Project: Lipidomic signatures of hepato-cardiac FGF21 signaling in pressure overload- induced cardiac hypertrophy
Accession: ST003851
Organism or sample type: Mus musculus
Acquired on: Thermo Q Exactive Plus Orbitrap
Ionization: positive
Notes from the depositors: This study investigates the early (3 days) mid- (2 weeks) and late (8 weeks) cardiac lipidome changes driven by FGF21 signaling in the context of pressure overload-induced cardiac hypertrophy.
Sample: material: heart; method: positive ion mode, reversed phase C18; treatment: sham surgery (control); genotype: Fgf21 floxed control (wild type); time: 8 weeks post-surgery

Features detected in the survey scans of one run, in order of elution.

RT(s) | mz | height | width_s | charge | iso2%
666 | 228.1345 | 4.3e5 | 13 | - | -
668 | 730.5757 | 7.9e5 | 11 | - | -
668 | 864.6490 | 5.7e5 | 13 | - | -
669 | 265.2101 | 4.5e5 | 17 | - | -
669 | 186.1279 | 4.4e5 | 39 | - | -
671 | 183.1573 | 5.3e5 | 35 | - | -
671 | 209.2014 | 4.4e5 | 17 | - | -
673 | 162.1119 | 6.6e5 | 71 | - | -
673 | 223.1555 | 4.2e5 | 13 | - | -
673 | 304.2020 | 4.2e5 | 11 | - | -
673 | 187.1079 | 4.1e5 | 15 | - | -
675 | 193.1612 | 4.9e5 | 32 | - | -
675 | 254.1499 | 4.7e5 | 50 | - | -
677 | 261.2424 | 5.4e5 | 146 | - | -
679 | 636.5572 | 1.0e6 | 7 | - | -
679 | 307.2016 | 4.3e5 | 28 | - | -
681 | 754.5755 | 5.8e5 | 7 | - | -
683 | 331.2493 | 4.6e5 | 41 | - | -
683 | 152.0709 | 4.3e5 | 21 | - | -
684 | 768.5526 | 5.8e5 | 9 | - | -
684 | 293.1859 | 4.5e5 | 15 | - | -
684 | 284.1968 | 4.4e5 | 11 | - | -
686 | 861.6707 | 8.2e5 | 11 | - | -
686 | 252.1820 | 5.4e5 | 138 | - | -
688 | 272.2121 | 4.1e5 | 15 | - | -
690 | 181.1449 | 4.8e5 | 43 | - | -
692 | 202.1188 | 5.1e5 | 133 | - | -
692 | 152.1265 | 4.6e5 | 21 | - | -
694 | 236.2121 | 5.0e5 | 11 | - | -
696 | 265.2101 | 5.3e5 | 45 | - | -
696 | 170.1371 | 5.2e5 | 17 | - | -
696 | 340.3938 | 4.8e5 | 56 | - | -
696 | 186.1279 | 4.8e5 | 17 | - | -
696 | 265.1659 | 4.7e5 | 39 | - | -
696 | 304.2020 | 4.1e5 | 25 | - | -
698 | 157.1700 | 6.8e5 | 230 | - | -
698 | 279.1815 | 4.8e5 | 52 | - | -
698 | 157.0973 | 4.4e5 | 25 | - | -
699 | 183.1574 | 5.1e5 | 30 | - | -
699 | 295.2605 | 4.3e5 | 58 | - | -
701 | 162.1122 | 7.1e5 | 90 | - | -
703 | 796.5864 | 1.1e6 | 13 | - | -
705 | 799.6702 | 1.1e6 | 19 | 1 | -
705 | 188.1647 | 4.2e5 | 28 | - | -
707 | 211.1917 | 1.0e6 | 524 | - | -
707 | 187.1079 | 4.4e5 | 48 | - | -
707 | 313.2121 | 4.0e5 | 24 | - | -
709 | 831.6965 | 9.3e5 | 15 | - | -
709 | 795.6363 | 6.9e5 | 13 | - | -
709 | 184.0737 | 5.3e5 | 11 | - | -
709 | 617.4674 | 4.7e5 | 15 | - | -
709 | 275.1754 | 4.7e5 | 36 | - | -
709 | 335.2441 | 3.8e5 | 26 | - | -
711 | 242.2056 | 7.1e5 | 276 | - | -
711 | 772.5864 | 6.8e5 | 10 | - | -
711 | 178.0865 | 5.2e5 | 84 | - | -
711 | 198.1967 | 4.4e5 | 21 | - | -
713 | 238.1995 | 4.2e5 | 30 | - | -
716 | 291.2543 | 6.5e5 | 276 | - | -
716 | 317.2336 | 5.2e5 | 157 | - | -
716 | 661.4936 | 4.2e5 | 13 | - | -
722 | 223.1555 | 4.3e5 | 30 | - | -
729 | 228.1497 | 4.7e5 | 58 | - | -
733 | 236.2121 | 4.4e5 | 50 | - | -
733 | 280.2383 | 4.2e5 | 28 | - | -
733 | 340.3939 | 4.1e5 | 30 | - | -
735 | 802.6334 | 1.2e6 | 28 | 1 | -
735 | 830.6072 | 9.1e5 | 9 | - | -
735 | 661.4935 | 5.1e5 | 11 | - | -
735 | 321.2537 | 4.6e5 | 13 | - | -
735 | 335.2442 | 4.6e5 | 19 | - | -
735 | 304.2020 | 4.2e5 | 28 | - | -
737 | 826.5735 | 9.0e5 | 19 | 1 | -
737 | 212.1476 | 5.2e5 | 164 | - | -
739 | 151.1120 | 4.2e5 | 41 | - | -
740 | 268.2382 | 5.0e5 | 187 | - | -
740 | 241.1660 | 4.0e5 | 17 | - | -
748 | 748.6226 | 5.1e5 | 13 | - | -
748 | 272.2122 | 3.9e5 | 21 | - | -
750 | 254.1499 | 4.7e5 | 65 | - | -
750 | 256.1656 | 4.5e5 | 22 | - | -
752 | 209.1844 | 6.1e5 | 210 | - | -
752 | 197.1844 | 5.1e5 | 50 | - | -
752 | 198.1967 | 4.8e5 | 47 | - | -
753 | 279.1815 | 4.9e5 | 26 | - | -
757 | 244.2019 | 6.5e5 | 290 | - | -
757 | 255.1815 | 6.0e5 | 285 | - | -
757 | 188.1647 | 4.8e5 | 17 | - | -
757 | 880.6216 | 4.7e5 | 45 | - | -
757 | 617.4674 | 4.4e5 | 28 | - | -
757 | 241.1658 | 4.2e5 | 26 | - | -
757 | 209.2014 | 4.0e5 | 17 | - | -
759 | 245.1761 | 4.4e5 | 21 | - | -
761 | 163.1079 | 5.2e5 | 13 | - | -
763 | 230.1864 | 4.7e5 | 69 | - | -
763 | 193.1612 | 4.0e5 | 41 | - | -
765 | 197.2015 | 6.1e5 | 240 | - | -
765 | 157.0972 | 4.5e5 | 15 | - | -
765 | 265.2100 | 4.1e5 | 9 | - | -
767 | 686.5722 | 7.1e5 | 7 | - | -
768 | 181.1449 | 4.8e5 | 22 | - | -
770 | 162.1028 | 4.8e5 | 82 | - | -
770 | 263.1947 | 4.2e5 | 47 | - | -
772 | 319.2605 | 4.2e5 | 32 | - | -
772 | 272.1757 | 4.1e5 | 19 | - | -
774 | 221.2014 | 4.4e5 | 30 | - | -
776 | 185.2014 | 6.1e5 | 284 | - | -
778 | 282.2176 | 5.8e5 | 121 | - | -
778 | 223.1554 | 5.8e5 | 35 | - | -
783 | 543.3835 | 8.3e5 | 80 | - | -
785 | 749.5461 | 7.2e5 | 17 | - | -
785 | 396.3322 | 7.0e5 | 149 | - | -
785 | 529.4147 | 6.8e5 | 7 | - | -
785 | 924.6476 | 5.4e5 | 19 | - | -
785 | 193.0973 | 5.0e5 | 22 | - | -
785 | 178.0865 | 4.9e5 | 45 | - | -
787 | 307.2128 | 4.9e5 | 91 | - | -
789 | 285.3344 | 9.9e5 | 61 | - | -
789 | 666.6407 | 8.1e5 | 59 | - | -
789 | 162.1124 | 8.1e5 | 59 | - | -
791 | 256.1909 | 5.6e5 | 158 | - | -
793 | 340.3938 | 1.1e6 | 40 | - | -
793 | 388.3938 | 6.9e5 | 15 | - | -
793 | 482.4056 | 5.3e5 | 17 | - | -
795 | 834.6012 | 7.5e5 | 24 | - | -
795 | 321.2536 | 5.3e5 | 52 | - | -
797 | 338.3417 | 7.0e5 | 18 | - | -
797 | 253.2103 | 6.4e5 | 198 | - | -
797 | 307.2492 | 5.9e5 | 185 | - | -
798 | 319.2605 | 6.1e5 | 20 | - | -
798 | 285.1809 | 5.9e5 | 173 | - | -
800 | 307.2016 | 6.6e5 | 110 | - | -
800 | 664.6246 | 5.5e5 | 17 | - | -
800 | 262.1550 | 5.4e5 | 95 | - | -
802 | 193.1612 | 5.8e5 | 27 | - | -
806 | 801.7285 | 7.9e5 | 22 | - | -
806 | 1098.9764 | 6.2e5 | 26 | - | -
806 | 268.2382 | 5.9e5 | 33 | - | -
806 | 193.0974 | 5.5e5 | 33 | - | -
806 | 262.2027 | 5.5e5 | 24 | - | -
807 | 983.8763 | 1.1e6 | 35 | - | -
807 | 842.6643 | 1.1e6 | 15 | - | -
807 | 162.1125 | 1.1e6 | 18 | - | -
807 | 685.6252 | 1.0e6 | 31 | - | -
807 | 722.5281 | 7.5e5 | 44 | - | -
807 | 259.1654 | 5.7e5 | 20 | - | -
807 | 228.1344 | 5.4e5 | 24 | - | -
809 | 253.2217 | 5.5e5 | 13 | - | -
811 | 642.6303 | 8.4e5 | 33 | - | -
811 | 242.2056 | 6.9e5 | 62 | - | -
811 | 321.2537 | 5.9e5 | 22 | - | -
811 | 238.1994 | 5.9e5 | 22 | - | -
813 | 162.1123 | 1.0e6 | 9 | - | -
813 | 263.1947 | 5.7e5 | 15 | - | -
817 | 984.8799 | 6.9e5 | 33 | - | -
818 | 279.1816 | 5.8e5 | 9 | - | -
820 | 202.1188 | 6.8e5 | 24 | - | -
820 | 255.1816 | 5.3e5 | 22 | - | -
822 | 254.1499 | 6.4e5 | 24 | - | -
822 | 275.1754 | 6.1e5 | 22 | - | -
822 | 162.1028 | 5.7e5 | 15 | - | -
824 | 307.2016 | 7.2e5 | 11 | - | -
824 | 307.2492 | 6.2e5 | 18 | - | -
826 | 157.1700 | 6.5e5 | 31 | - | -
826 | 223.1555 | 6.1e5 | 27 | - | -
827 | 638.6092 | 9.4e5 | 49 | - | -
829 | 664.6247 | 5.8e5 | 22 | - | -
829 | 295.2491 | 5.2e5 | 9 | - | -
829 | 396.3323 | 5.0e5 | 18 | - | -
831 | 265.1659 | 6.1e5 | 13 | - | -
831 | 313.2121 | 5.2e5 | 16 | - | -
835 | 663.4546 | 1.0e6 | 55 | - | -
835 | 197.2015 | 7.2e5 | 27 | - | -
835 | 310.2125 | 6.2e5 | 16 | - | -
835 | 155.1545 | 6.1e5 | 74 | - | -
838 | 161.1156 | 7.8e5 | 146 | - | -
838 | 300.2070 | 7.1e5 | 375 | - | -
838 | 193.1612 | 5.4e5 | 11 | - | -
840 | 163.1080 | 5.8e5 | 11 | - | -
842 | 284.2122 | 6.0e5 | 16 | - | -
842 | 211.1555 | 5.9e5 | 13 | - | -
844 | 178.1076 | 8.0e5 | 115 | - | -
844 | 193.0974 | 6.6e5 | 20 | - | -
846 | 236.1867 | 1.1e6 | 217 | - | -
846 | 254.1499 | 7.1e5 | 34 | - | -
846 | 396.3322 | 7.0e5 | 7 | - | -
846 | 699.2565 | 6.5e5 | 14 | - | -
846 | 202.1804 | 6.4e5 | 20 | - | -
846 | 317.2450 | 5.9e5 | 18 | - | -
848 | 224.1869 | 6.7e5 | 52 | - | -
848 | 170.1371 | 6.7e5 | 74 | - | -
848 | 157.0973 | 6.0e5 | 40 | - | -
849 | 279.1816 | 5.9e5 | 32 | - | -
849 | 168.1215 | 5.6e5 | 16 | - | -
853 | 255.1815 | 7.2e5 | 31 | - | -
853 | 283.2016 | 7.1e5 | 115 | - | -
853 | 187.1232 | 7.1e5 | 74 | - | -
855 | 276.1707 | 7.8e5 | 179 | - | -
855 | 180.1134 | 7.5e5 | 306 | - | -
855 | 571.4149 | 7.4e5 | 11 | - | -
